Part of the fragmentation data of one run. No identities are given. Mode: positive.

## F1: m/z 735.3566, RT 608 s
(98.9854) 70
(109.0300) 9
(127.0406) 6
(155.0123) 4
(163.0616) 7
(173.0235) 37
(261.0410) 53
(335.0319) 5
(335.0791) 100
(383.2856) 9

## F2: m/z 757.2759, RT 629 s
(359.1758) 30
(387.1716) 20
(405.1823) 8
(419.1988) 27
(509.1141) 34
(537.1087) 8
(541.1044) 7
(569.1354) 100
(569.2277) 6
(570.1437) 8

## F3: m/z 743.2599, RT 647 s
(323.1808) 28
(347.1813) 16
(375.1769) 100
(407.2042) 55
(408.2114) 39
(508.1129) 15
(568.1326) 15
(679.2211) 18
(693.2353) 26
(711.2470) 23

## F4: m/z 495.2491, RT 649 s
(89.0601) 100
(133.0868) 55
(177.1136) 9
(277.0996) 8
(327.2043) 12
(337.1212) 9
(375.1738) 11
(407.2005) 10
(481.2378) 20
(495.2541) 19

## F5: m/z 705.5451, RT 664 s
(87.0451) 10
(89.0608) 100
(90.0642) 25
(91.0653) 9
(133.0878) 52
(134.0913) 20
(135.0926) 10
(177.1151) 8
(505.3209) 15
(506.3233) 13

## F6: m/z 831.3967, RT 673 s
(485.1253) 19
(517.1521) 19
(655.2562) 19
(689.3135) 33
(717.3085) 29
(721.3392) 42
(749.3344) 100
(781.3612) 73
(813.3870) 75
(831.3987) 46

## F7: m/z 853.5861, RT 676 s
(373.0785) 3
(430.1860) 8
(458.1808) 3
(538.1243) 8
(539.1320) 14
(682.2372) 2
(695.2458) 10
(696.2540) 28
(710.2688) 2
(853.5828) 100

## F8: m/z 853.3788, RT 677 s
(261.0635) 2
(373.0798) 5
(430.1869) 14
(458.1817) 5
(480.1188) 2
(538.1255) 10
(539.1334) 18
(695.2479) 12
(696.2560) 36
(853.3799) 100

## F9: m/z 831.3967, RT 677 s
(485.1255) 21
(655.2560) 21
(689.3127) 39
(717.3082) 25
(721.3395) 57
(749.3337) 100
(753.3657) 21
(781.3605) 82
(813.3869) 76
(831.3981) 67

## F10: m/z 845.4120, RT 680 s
(485.1228) 24
(517.1489) 58
(677.4778) 71
(731.3157) 23
(735.3507) 32
(763.3455) 62
(795.3699) 62
(813.3798) 27
(827.3976) 87
(845.4078) 100

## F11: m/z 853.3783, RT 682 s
(373.0783) 5
(430.1858) 15
(458.1799) 7
(538.1235) 11
(539.1315) 46
(678.4775) 2
(695.2452) 12
(696.2541) 46
(821.3337) 2
(853.3762) 100

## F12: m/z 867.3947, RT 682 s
(373.0797) 5
(430.1873) 7
(444.2023) 4
(538.1261) 13
(539.1339) 17
(695.2490) 10
(696.2566) 24
(709.2638) 6
(710.2721) 22
(867.3947) 100

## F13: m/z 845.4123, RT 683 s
(485.1262) 19
(677.4830) 29
(703.3298) 35
(731.3244) 25
(735.3552) 44
(763.3510) 100
(767.3801) 16
(795.3771) 74
(827.4033) 70
(845.4127) 51

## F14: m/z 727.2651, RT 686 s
(375.1774) 6
(407.2038) 6
(494.0991) 5
(509.1227) 43
(510.1301) 7
(537.1176) 11
(541.1135) 10
(569.1450) 100
(570.1528) 10
(635.2290) 4

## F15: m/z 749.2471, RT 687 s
(89.0592) 4
(133.0854) 3
(342.0494) 100
(343.0570) 12
(375.1699) 6
(429.1788) 32
(430.1866) 8
(592.1222) 4
(717.2205) 24
(749.2467) 35

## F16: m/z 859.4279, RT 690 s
(638.2546) 17
(669.2723) 16
(717.3443) 28
(745.3395) 23
(749.3699) 46
(777.3656) 100
(781.3969) 17
(809.3920) 74
(841.4175) 69
(859.4282) 31

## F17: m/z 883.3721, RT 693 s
(305.0364) 36
(306.0444) 14
(429.1814) 11
(430.1875) 7
(443.1961) 15
(444.1995) 7
(462.1633) 19
(476.1778) 23
(712.2775) 5
(883.3841) 100

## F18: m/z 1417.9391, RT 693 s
(444.2028) 6
(559.5178) 36
(710.2740) 10
(869.0049) 7
(881.4098) 100

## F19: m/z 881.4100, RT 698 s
(373.0813) 5
(444.2024) 15
(472.1962) 6
(538.1251) 10
(539.1331) 38
(540.1376) 2
(677.4751) 4
(709.2631) 11
(710.2711) 47
(881.4082) 100

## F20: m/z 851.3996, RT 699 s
(345.0844) 12
(371.1725) 5
(385.1933) 4
(429.1791) 5
(430.1865) 100
(443.1914) 3
(444.2024) 99
(539.1336) 4
(696.2557) 7
(851.3959) 67

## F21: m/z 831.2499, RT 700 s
(458.1368) 26
(516.1401) 19
(517.1465) 15
(559.5184) 26
(614.2529) 16
(642.2493) 11
(655.2554) 44
(663.4640) 19
(673.2656) 25
(674.2705) 100

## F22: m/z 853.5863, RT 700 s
(431.1889) 12
(432.1939) 7
(444.2011) 9
(445.2042) 14
(446.2081) 7
(538.1250) 26
(539.1322) 56
(695.2469) 15
(696.2549) 82
(853.5842) 100

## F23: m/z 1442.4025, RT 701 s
(149.0447) 26
(268.9786) 18
(281.0527) 32
(285.0109) 54
(299.0626) 53
(341.0193) 17
(355.0706) 100
(359.0291) 59
(371.1024) 23
(429.0906) 32

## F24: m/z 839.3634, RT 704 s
(538.1250) 23
(539.1326) 83
(539.2238) 4
(540.1387) 7
(681.2280) 8
(682.2410) 43
(696.2556) 81
(696.3934) 4
(710.2709) 6
(839.3640) 100

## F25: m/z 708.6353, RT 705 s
(89.0608) 100
(133.0879) 64
(177.1151) 14
(327.2069) 70
(439.2114) 27
(495.2744) 73
(551.3377) 42
(607.4022) 42
(663.4656) 29
(708.6415) 13

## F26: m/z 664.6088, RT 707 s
(89.0601) 100
(133.0867) 57
(177.1134) 14
(283.1776) 92
(440.2100) 8
(495.2704) 8
(496.2735) 21
(552.3361) 12
(608.4002) 7
(664.6130) 7

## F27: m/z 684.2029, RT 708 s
(91.0572) 24
(149.0447) 32
(221.0843) 33
(225.0429) 30
(239.0948) 28
(285.0096) 23
(341.0174) 38
(355.0691) 60
(359.0277) 100
(429.0878) 80

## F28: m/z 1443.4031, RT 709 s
(149.0449) 34
(281.0526) 25
(285.0107) 74
(299.0628) 67
(341.0180) 22
(355.0706) 100
(356.0711) 49
(357.0683) 34
(359.0292) 68
(429.0907) 43

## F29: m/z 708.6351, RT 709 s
(89.0608) 95
(133.0879) 64
(327.2070) 63
(383.1480) 13
(439.2114) 35
(495.2746) 100
(551.3390) 69
(607.4020) 56
(663.4656) 36
(708.6383) 12

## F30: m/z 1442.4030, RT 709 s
(149.0448) 21
(268.9779) 22
(281.0511) 20
(285.0106) 51
(299.0626) 52
(341.0169) 17
(355.0702) 100
(359.0288) 53
(371.1015) 21
(429.0894) 36

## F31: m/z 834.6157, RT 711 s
(89.0601) 100
(90.0633) 9
(133.0868) 81
(134.0902) 16
(173.0792) 7
(177.1141) 17
(607.1606) 12
(635.3925) 12
(636.3939) 20
(678.2531) 50

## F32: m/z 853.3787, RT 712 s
(538.1263) 30
(539.1340) 65
(540.1420) 4
(636.2360) 2
(682.2406) 3
(695.2495) 14
(696.2570) 100
(697.2648) 3
(853.3795) 88

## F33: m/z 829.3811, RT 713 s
(456.1234) 6
(457.1306) 3
(514.1284) 19
(515.1363) 35
(614.2543) 7
(654.2504) 3
(658.2435) 5
(671.2509) 3
(672.2592) 100
(829.3815) 17

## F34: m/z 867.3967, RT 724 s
(538.1252) 28
(539.1328) 72
(540.1404) 5
(650.2545) 2
(695.2465) 8
(696.2553) 36
(709.2636) 3
(710.2711) 83
(711.2789) 3
(867.3934) 100

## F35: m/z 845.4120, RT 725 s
(458.1380) 25
(516.1402) 23
(517.1486) 26
(628.2697) 31
(655.2564) 30
(669.2722) 69
(674.2711) 35
(687.2806) 22
(688.2866) 100
(845.4096) 24

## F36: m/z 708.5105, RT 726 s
(89.0608) 45
(133.0878) 30
(327.2069) 23
(383.1456) 8
(439.2110) 40
(495.2742) 100
(551.3389) 58
(607.4014) 49
(663.4646) 41
(708.5068) 99

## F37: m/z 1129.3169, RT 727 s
(149.0448) 51
(221.0848) 74
(225.0434) 52
(239.0953) 49
(299.0623) 80
(300.0630) 33
(355.0704) 100
(356.0714) 44
(359.0290) 66
(429.0899) 56

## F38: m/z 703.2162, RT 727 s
(89.0608) 100
(133.0879) 59
(223.0675) 28
(285.0150) 25
(299.0672) 27
(355.0759) 58
(356.0768) 65
(359.0345) 27
(360.0350) 27
(430.0972) 27

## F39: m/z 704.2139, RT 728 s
(89.0609) 100
(91.0586) 30
(133.0880) 56
(223.0676) 32
(299.0675) 39
(355.0761) 60
(356.0768) 33
(357.0745) 66
(359.0350) 36
(361.0330) 41

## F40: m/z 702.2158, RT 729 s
(87.0451) 10
(89.0607) 100
(133.0878) 64
(177.1151) 13
(223.0674) 4
(299.0672) 7
(355.0757) 12
(359.0342) 8
(429.0964) 4
(503.3149) 25

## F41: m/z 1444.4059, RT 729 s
(149.0447) 30
(225.0430) 20
(268.9791) 21
(281.0522) 29
(285.0107) 49
(299.0624) 51
(355.0700) 100
(356.0714) 37
(359.0287) 59
(429.0899) 27

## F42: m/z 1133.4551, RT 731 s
(251.0815) 7
(316.1571) 11
(344.1512) 11
(347.1747) 10
(348.1838) 6
(375.1700) 100
(376.1776) 10
(407.1962) 47
(408.2043) 30
(569.1348) 15

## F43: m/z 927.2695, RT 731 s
(285.0123) 53
(299.0648) 43
(300.0651) 34
(355.0726) 92
(356.0732) 100
(357.0714) 79
(358.0708) 38
(359.0312) 59
(360.0316) 56
(361.0287) 37

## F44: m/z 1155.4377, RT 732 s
(430.1877) 10
(587.5479) 14
(588.5529) 47
(589.5561) 45
(590.1091) 12
(590.5588) 19
(591.1170) 31
(663.1393) 10
(748.2401) 43
(1155.4368) 100

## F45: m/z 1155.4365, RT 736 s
(313.0948) 7
(430.1864) 12
(588.5516) 11
(589.5545) 11
(590.1094) 15
(591.1165) 46
(663.1361) 8
(748.2396) 43
(762.2534) 8
(1155.4353) 100

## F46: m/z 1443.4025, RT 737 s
(149.0449) 19
(281.0517) 19
(285.0109) 44
(299.0626) 42
(355.0702) 100
(356.0702) 31
(359.0287) 55
(360.0292) 20
(371.1015) 19
(429.0888) 34

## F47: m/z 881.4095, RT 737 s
(538.1240) 22
(539.1320) 60
(540.1388) 4
(650.2488) 2
(669.2668) 2
(709.2621) 8
(710.2698) 100
(711.2763) 4
(881.4074) 85

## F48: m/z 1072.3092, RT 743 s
(149.0446) 15
(268.9783) 13
(281.0515) 23
(285.0099) 39
(299.0620) 44
(341.0177) 16
(355.0695) 100
(359.0282) 50
(371.1008) 20
(429.0887) 28

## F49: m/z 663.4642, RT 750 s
(89.0598) 1
(327.0778) 2
(383.1439) 8
(439.2072) 17
(439.2668) 1
(482.5039) 1
(495.2702) 35
(551.3337) 15
(607.3966) 11
(663.4704) 100

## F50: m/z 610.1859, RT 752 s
(91.0572) 14
(149.0449) 16
(221.0846) 27
(239.0951) 21
(268.9786) 12
(281.0515) 14
(285.0101) 30
(299.0622) 25
(355.0698) 100
(418.9957) 8

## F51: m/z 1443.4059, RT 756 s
(149.0449) 21
(281.0514) 26
(285.0108) 55
(299.0627) 55
(341.0188) 22
(355.0702) 100
(356.0703) 38
(359.0286) 55
(360.0289) 21
(429.0899) 33

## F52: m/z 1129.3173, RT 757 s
(149.0448) 56
(221.0846) 57
(225.0434) 43
(239.0950) 47
(285.0101) 31
(299.0624) 62
(355.0701) 100
(356.0706) 47
(359.0281) 45
(429.0896) 37

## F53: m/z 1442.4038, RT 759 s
(149.0456) 16
(268.9793) 16
(281.0537) 21
(285.0123) 40
(299.0643) 46
(341.0207) 17
(355.0722) 100
(359.0310) 54
(371.1047) 18
(429.0933) 33

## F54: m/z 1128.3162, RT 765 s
(149.0448) 65
(221.0850) 62
(225.0434) 48
(239.0955) 64
(285.0103) 43
(299.0627) 90
(355.0705) 100
(356.0706) 42
(359.0291) 65
(429.0894) 46

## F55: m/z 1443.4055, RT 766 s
(149.0447) 29
(281.0523) 24
(285.0100) 55
(299.0624) 54
(341.0185) 22
(355.0700) 100
(356.0713) 30
(359.0289) 55
(360.0299) 20
(429.0895) 34

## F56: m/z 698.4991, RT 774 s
(105.0018) 14
(111.0454) 3
(119.0871) 100
(120.0905) 27
(129.0565) 3
(133.0668) 2
(135.0825) 3
(654.4569) 4

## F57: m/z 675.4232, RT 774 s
(87.0434) 2
(89.0592) 23
(90.0630) 3
(133.0852) 12
(134.0886) 3
(177.1122) 2
(263.1274) 2
(462.2885) 2
(634.3498) 11
(675.4214) 100

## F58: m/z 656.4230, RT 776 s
(89.0600) 10
(133.0865) 6
(387.1164) 4
(415.2553) 2
(443.1814) 24
(499.1514) 2
(499.2437) 100
(499.3226) 3
(555.3071) 35
(611.3705) 24

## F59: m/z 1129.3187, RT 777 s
(149.0448) 69
(221.0848) 72
(225.0430) 40
(239.0952) 53
(281.0517) 40
(299.0626) 90
(355.0704) 100
(356.0704) 42
(359.0292) 60
(429.0893) 44

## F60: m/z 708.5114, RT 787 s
(383.1475) 9
(439.2111) 34
(495.1487) 2
(495.1889) 3
(495.2742) 100
(551.3384) 59
(607.4016) 48
(663.4650) 39
(708.5118) 3

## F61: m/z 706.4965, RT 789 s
(89.0608) 2
(383.1472) 10
(439.2108) 36
(495.1470) 3
(495.1888) 3
(495.2740) 100
(551.3381) 53
(607.4014) 43
(663.4650) 31

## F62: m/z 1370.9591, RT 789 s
(327.0781) 4
(383.1410) 5
(439.2036) 25
(495.2663) 88
(551.3288) 63
(607.3916) 65
(663.4537) 100
(708.5117) 18

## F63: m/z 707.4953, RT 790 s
(383.1494) 8
(439.2126) 25
(440.2160) 29
(495.2768) 59
(496.2799) 100
(551.3405) 25
(552.3438) 62
(607.4051) 17
(608.4083) 56
(664.4713) 48

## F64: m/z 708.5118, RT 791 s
(383.1470) 9
(439.2108) 35
(495.1481) 2
(495.1883) 3
(495.2738) 100
(551.3380) 60
(607.4012) 50
(663.4647) 40
(708.5104) 4

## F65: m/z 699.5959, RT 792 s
(83.0866) 8
(85.1023) 11
(89.0067) 5
(97.1025) 9
(105.0019) 100
(111.1185) 5
(357.2884) 4
(429.3111) 15
(699.5985) 6

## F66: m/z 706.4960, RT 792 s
(89.0609) 5
(133.0877) 3
(383.1469) 9
(439.2114) 39
(495.1891) 3
(495.2745) 100
(551.3387) 58
(607.4024) 43
(663.4653) 30

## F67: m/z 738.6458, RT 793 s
(87.0452) 6
(89.0609) 100
(133.0881) 67
(177.1151) 16
(221.1411) 4
(239.1522) 4
(283.1806) 4
(327.2040) 5
(371.2345) 53
(738.6566) 17

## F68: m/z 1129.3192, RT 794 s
(149.0448) 49
(221.0849) 62
(225.0439) 37
(239.0953) 55
(281.0519) 33
(299.0626) 79
(355.0703) 100
(356.0703) 53
(359.0287) 60
(429.0894) 49

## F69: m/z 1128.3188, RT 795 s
(149.0448) 43
(221.0848) 56
(225.0433) 35
(239.0954) 43
(281.0524) 33
(285.0107) 27
(299.0625) 76
(355.0703) 100
(359.0292) 62
(429.0899) 52

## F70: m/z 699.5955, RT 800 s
(83.0866) 7
(85.1023) 10
(89.0068) 5
(97.1026) 11
(105.0020) 100
(111.1184) 5
(357.2882) 3
(375.3001) 2
(429.3118) 15
(699.5995) 5

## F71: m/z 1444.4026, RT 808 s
(149.0450) 28
(268.9785) 19
(281.0519) 22
(285.0108) 51
(299.0625) 57
(355.0704) 100
(356.0706) 34
(359.0293) 52
(360.0302) 16
(429.0906) 27

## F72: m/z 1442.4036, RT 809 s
(149.0449) 19
(225.0432) 15
(281.0524) 22
(285.0104) 44
(299.0626) 48
(341.0175) 16
(355.0703) 100
(359.0287) 60
(371.1022) 16
(429.0896) 39

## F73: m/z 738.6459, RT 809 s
(87.0449) 6
(89.0608) 100
(117.0926) 3
(133.0878) 68
(151.0995) 5
(177.1153) 16
(327.2058) 10
(371.2334) 48
(690.9073) 3
(738.6535) 16

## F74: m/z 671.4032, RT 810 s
(89.0594) 2
(251.0803) 5
(276.0895) 3
(347.1752) 12
(361.1547) 3
(375.1700) 100
(407.1965) 18
(429.1787) 50
(671.4032) 35

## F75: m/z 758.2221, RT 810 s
(149.0444) 38
(221.0844) 22
(239.0944) 24
(281.0512) 44
(299.0619) 100
(344.9762) 18
(355.0697) 29
(359.0281) 52
(415.0372) 26
(429.0892) 26

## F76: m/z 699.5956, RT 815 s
(83.0870) 7
(85.1027) 9
(89.0072) 5
(97.1030) 9
(104.9936) 13
(105.0025) 100
(111.1190) 5
(119.0878) 4
(429.3143) 15
(699.6002) 8

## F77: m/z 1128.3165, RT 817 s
(149.0447) 45
(221.0845) 58
(225.0432) 33
(239.0951) 44
(281.0520) 35
(285.0099) 34
(299.0621) 83
(355.0701) 100
(359.0287) 57
(429.0894) 54

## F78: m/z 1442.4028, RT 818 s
(149.0449) 18
(225.0436) 13
(281.0526) 20
(285.0108) 46
(299.0625) 43
(341.0185) 22
(355.0703) 100
(359.0290) 55
(371.1015) 20
(429.0906) 37

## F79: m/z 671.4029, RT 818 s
(89.0595) 5
(133.0857) 4
(233.1534) 34
(246.3004) 3
(276.0909) 4
(347.1740) 9
(375.1699) 100
(407.1961) 15
(429.1784) 41
(671.4034) 31

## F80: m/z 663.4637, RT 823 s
(89.0601) 1
(133.0865) 1
(327.0801) 2
(383.1444) 7
(439.2078) 19
(495.2707) 40
(551.3341) 21
(607.3971) 10
(663.4708) 100

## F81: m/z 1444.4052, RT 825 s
(149.0448) 23
(281.0516) 22
(285.0106) 59
(299.0627) 47
(355.0700) 100
(356.0704) 34
(357.0675) 17
(359.0285) 57
(371.1015) 18
(429.0893) 34

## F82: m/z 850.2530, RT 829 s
(149.0447) 12
(223.0636) 17
(281.0513) 16
(285.0099) 35
(299.0619) 35
(341.0175) 16
(355.0693) 100
(359.0279) 40
(371.1005) 25
(429.0883) 22

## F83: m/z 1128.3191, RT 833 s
(149.0448) 52
(221.0846) 62
(225.0433) 46
(239.0951) 50
(281.0520) 34
(299.0626) 79
(355.0705) 100
(356.0714) 39
(359.0286) 65
(429.0895) 63

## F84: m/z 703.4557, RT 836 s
(87.0447) 10
(89.0604) 100
(90.0638) 13
(133.0869) 61
(134.0904) 12
(177.1134) 12
(226.9527) 4
(503.3058) 12
(504.3091) 19
(703.4505) 54

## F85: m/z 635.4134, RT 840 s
(89.0590) 11
(90.0627) 2
(90.9759) 13
(133.0849) 8
(158.9629) 13
(226.9502) 24
(239.1477) 10
(240.1505) 5
(362.9226) 3
(635.4139) 100

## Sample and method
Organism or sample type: Amycolatopsis japonicum
MS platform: Orbitrap ID-X
Preparation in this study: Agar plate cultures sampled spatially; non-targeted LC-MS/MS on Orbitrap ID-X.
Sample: setting: agar plate; genotype: EDDS gene deletion mutant
Data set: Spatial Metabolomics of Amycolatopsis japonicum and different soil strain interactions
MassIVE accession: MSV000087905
